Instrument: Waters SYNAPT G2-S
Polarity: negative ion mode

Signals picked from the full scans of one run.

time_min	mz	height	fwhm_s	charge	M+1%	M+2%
3.20	308.154	1.9e3	7	1	21	-
3.20	431.192	1.3e3	4	-	-	-
3.20	408.168	1.3e3	4	-	-	-
3.20	429.176	6.5e2	5	-	-	-
3.20	489.142	6.1e2	8	-	-	-
3.20	547.147	5.8e2	5	-	-	-
3.20	253.055	4.2e2	6	-	-	-
3.20	465.106	4.1e2	7	-	-	-
3.20	559.112	2.9e2	6	-	-	-
3.22	439.162	2.6e3	4	1	17	-
3.22	365.183	1.7e3	6	-	-	-
3.22	467.086	1.6e3	5	-	-	-
3.22	236.093	1.5e3	4	-	-	-
3.22	276.091	1.3e3	4	-	-	-
3.22	481.101	1.2e3	3	-	-	-
3.22	171.102	9.3e2	5	-	-	-
3.22	418.210	8.5e2	13	-	-	-
3.22	128.034	8.2e2	6	-	-	-
3.22	273.172	7.0e2	4	-	-	-
3.22	226.109	6.7e2	7	-	-	-
3.22	343.140	6.3e2	5	-	-	-
3.22	383.134	5.2e2	4	-	-	-
3.22	317.162	5.1e2	5	-	-	-
3.22	334.133	5.0e2	13	-	-	-
3.22	537.130	5.0e2	5	-	-	-
3.22	285.172	4.4e2	6	-	-	-
3.22	199.133	4.3e2	6	-	-	-
3.22	352.051	3.9e2	6	-	-	-
3.22	371.080	3.4e2	6	-	-	-
3.22	299.151	3.2e2	18	-	-	-
3.22	195.067	2.9e2	9	-	-	-
3.23	158.061	4.4e3	4	-	-	-
3.23	324.016	2.3e3	4	-	-	-
3.23	186.056	2.0e3	4	-	-	-
3.23	217.144	1.9e3	3	-	-	-
3.23	508.223	1.4e3	4	1	31	-
3.23	461.073	1.2e3	6	-	-	-
3.23	403.162	9.6e2	5	-	-	-
3.23	256.029	8.2e2	4	-	-	-
3.23	417.215	8.0e2	5	-	-	-
3.23	272.054	6.6e2	4	-	-	-
3.23	389.147	6.5e2	5	-	-	-
3.23	215.128	3.8e2	12	-	-	-
3.23	260.151	3.7e2	13	-	-	-
3.23	521.133	3.3e2	8	-	-	-
3.23	375.171	3.1e2	10	-	-	-
3.25	195.114	3.6e3	4	-	-	-
3.25	417.032	2.3e3	4	-	-	-
3.25	381.040	7.1e2	4	-	-	-
3.25	453.177	6.5e2	4	-	-	-
3.25	378.159	5.1e2	4	-	-	-
3.25	212.093	4.2e2	5	-	-	-
3.25	260.095	3.5e2	9	-	-	-
3.27	271.155	3.9e3	4	1	16	-
3.27	575.146	3.6e3	5	-	-	-
3.27	359.171	2.1e3	4	-	-	-
3.27	467.061	1.2e3	4	-	-	-
3.27	385.151	1.1e3	4	-	-	-
3.27	565.028	9.4e2	5	-	-	-
3.27	346.133	7.2e2	8	-	-	-
3.27	232.874	4.8e2	35	-	-	-
3.27	577.154	4.3e2	5	-	-	-
3.27	527.047	3.6e2	15	-	-	-
3.27	311.149	2.9e2	5	-	-	-
3.28	267.030	5.0e3	5	-	-	-
3.28	175.025	3.9e3	9	1	8	-
3.28	113.024	2.7e3	5	-	-	-
3.28	423.059	1.9e3	5	-	-	-
3.28	625.144	1.8e3	13	1	44	12
3.28	607.133	1.8e3	6	1	42	-
3.28	435.224	1.8e3	5	-	-	-
3.28	541.030	1.7e3	8	-	-	-
3.28	563.014	1.1e3	5	-	-	-
3.28	333.156	1.1e3	6	-	-	-
3.28	193.035	7.5e2	6	-	-	-
3.28	723.112	7.3e2	12	-	-	-
3.28	523.149	5.7e2	6	-	-	-
3.28	371.098	4.6e2	4	-	-	-
3.28	335.172	4.3e2	11	-	-	-
3.28	389.143	4.0e2	9	-	-	-
3.28	367.175	3.5e2	11	-	-	-
3.28	447.226	3.5e2	8	-	-	-
3.30	278.140	1.4e3	4	-	-	-
3.30	541.033	1.3e3	10	-	-	-
3.30	531.083	1.2e3	5	-	-	-
3.30	415.162	6.8e2	8	-	-	-
3.30	325.094	5.5e2	8	-	-	-
3.30	301.166	5.1e2	17	-	-	-
3.30	413.183	3.7e2	11	-	-	-
3.33	216.909	4.0e3	39	-	-	-
3.33	359.135	3.3e3	5	1	17	-
3.33	258.135	1.6e3	5	-	-	-
3.33	330.843	1.2e3	38	-	-	-
3.33	276.092	1.2e3	3	-	-	-
3.33	407.192	9.7e2	6	-	-	-
3.33	336.149	8.0e2	7	-	-	-
3.33	186.113	7.2e2	6	-	-	-
3.33	399.130	6.4e2	5	-	-	-
3.33	278.879	6.1e2	8	-	-	-
3.33	395.138	4.6e2	4	-	-	-
3.33	252.088	3.5e2	24	-	-	-
3.33	287.186	3.1e2	7	-	-	-
3.33	382.193	3.0e2	6	-	-	-
3.35	419.099	5.3e3	3	-	-	-
3.35	223.109	4.2e3	3	-	-	-
3.35	477.105	1.1e3	6	1	27	-
3.35	425.183	6.5e2	8	-	-	-
3.35	254.857	5.4e2	22	-	-	-
3.35	365.046	3.9e2	7	-	-	-
3.35	352.824	3.6e2	6	-	-	-
3.35	535.111	3.3e2	11	-	-	-
3.35	529.068	3.2e2	38	-	-	-
3.35	282.045	3.0e2	12	-	-	-
3.35	132.045	2.9e2	7	-	-	-
3.35	441.084	2.9e2	15	-	-	-
3.36	356.990	4.7e3	5	1	10	-
3.36	322.097	3.3e3	4	-	-	-
3.36	240.979	1.5e3	5	-	-	-
3.36	481.103	1.1e3	6	-	-	-
3.36	336.966	1.0e3	4	-	-	-
3.36	115.003	9.7e2	4	-	-	-
3.36	429.213	8.6e2	10	-	-	-
3.36	218.905	4.9e2	38	-	-	-
3.36	420.177	4.8e2	4	-	-	-
3.36	381.061	4.6e2	4	-	-	-
3.36	470.923	4.5e2	4	-	-	-
3.36	229.017	3.5e2	31	-	-	-
3.36	275.023	3.5e2	22	-	-	-
3.38	597.128	5.5e3	4	1	26	10
3.38	277.129	5.1e3	8	1	19	-
3.38	237.041	4.0e3	6	1	16	-
3.38	497.073	2.4e3	5	1	33	-
3.38	248.093	1.9e3	4	-	-	-
3.38	301.145	1.4e3	7	-	-	-
3.38	478.080	1.2e3	4	1	28	-
3.38	259.028	7.6e2	10	-	-	-
3.38	380.929	3.2e2	6	-	-	-
3.38	291.000	3.1e2	20	-	-	-
3.40	461.110	4.7e3	4	1	21	-
3.40	326.032	4.3e3	5	-	-	-
3.40	502.019	2.3e3	5	1	42	-
3.40	113.024	2.1e3	5	-	-	-
3.40	306.008	2.0e3	4	-	-	-
3.40	377.197	1.9e3	9	1	24	-
3.40	466.113	1.8e3	4	-	-	-
3.40	447.122	1.4e3	4	-	-	-
3.40	252.034	1.3e3	17	-	-	-
3.40	172.077	1.0e3	18	1	17	-
3.40	131.050	9.2e2	3	-	-	-
3.40	132.048	6.3e2	7	-	-	-
3.40	310.076	5.3e2	5	-	-	-
3.40	349.166	5.1e2	16	-	-	-
3.40	289.002	4.4e2	17	-	-	-
3.40	189.003	3.4e2	16	-	-	-
3.40	323.005	2.9e2	6	-	-	-
3.42	331.140	1.7e3	4	-	-	-
3.42	459.094	1.6e3	4	1	21	-
3.42	197.081	1.2e3	4	-	-	-
3.42	497.135	1.2e3	5	-	-	-
3.42	337.999	9.4e2	7	-	-	-
3.42	274.070	7.6e2	5	-	-	-
3.42	188.010	6.9e2	10	-	-	-
3.42	213.005	5.1e2	21	-	-	-
3.42	253.039	4.5e2	11	-	-	-
3.42	505.139	4.5e2	4	-	-	-
3.42	301.003	3.9e2	18	-	-	-
3.42	334.096	3.8e2	5	-	-	-
3.43	435.224	2.0e3	5	-	-	-
3.43	185.082	1.6e3	5	-	-	-
3.43	321.156	1.4e3	9	-	-	-
3.43	234.974	1.4e3	26	-	-	-
3.43	219.070	1.3e3	3	-	-	-
3.43	218.049	9.6e2	13	-	-	-
3.43	441.178	7.6e2	10	-	-	-
3.43	435.130	6.5e2	4	-	-	-
3.43	449.202	6.1e2	8	-	-	-
3.43	155.019	5.1e2	6	-	-	-
3.43	519.118	4.5e2	5	-	-	-
3.43	352.829	4.1e2	5	-	-	-
3.43	137.097	3.9e2	4	-	-	-
3.43	378.082	3.8e2	9	-	-	-
3.43	152.917	3.4e2	37	-	-	-
3.45	347.172	4.1e3	6	1	16	-
3.45	405.213	2.7e3	7	1	21	-
3.45	577.122	1.2e3	7	1	32	-
3.45	269.140	7.4e2	6	-	-	-
3.45	379.014	3.6e2	35	-	-	-
3.45	467.123	3.0e2	16	-	-	-
3.47	247.155	3.4e3	5	-	-	-
3.47	461.073	1.6e3	5	-	-	-
3.47	186.113	1.3e3	5	-	-	-
3.47	388.015	1.2e3	18	-	-	-
3.47	244.083	9.5e2	5	1	20	-
3.47	313.069	8.4e2	7	-	-	-
3.47	282.135	7.9e2	5	-	-	-
3.47	245.140	7.6e2	7	-	-	-
3.47	389.183	7.0e2	10	-	-	-
3.47	529.138	4.3e2	9	-	-	-
3.47	304.087	3.2e2	11	-	-	-
3.48	533.168	2.2e3	5	-	-	-
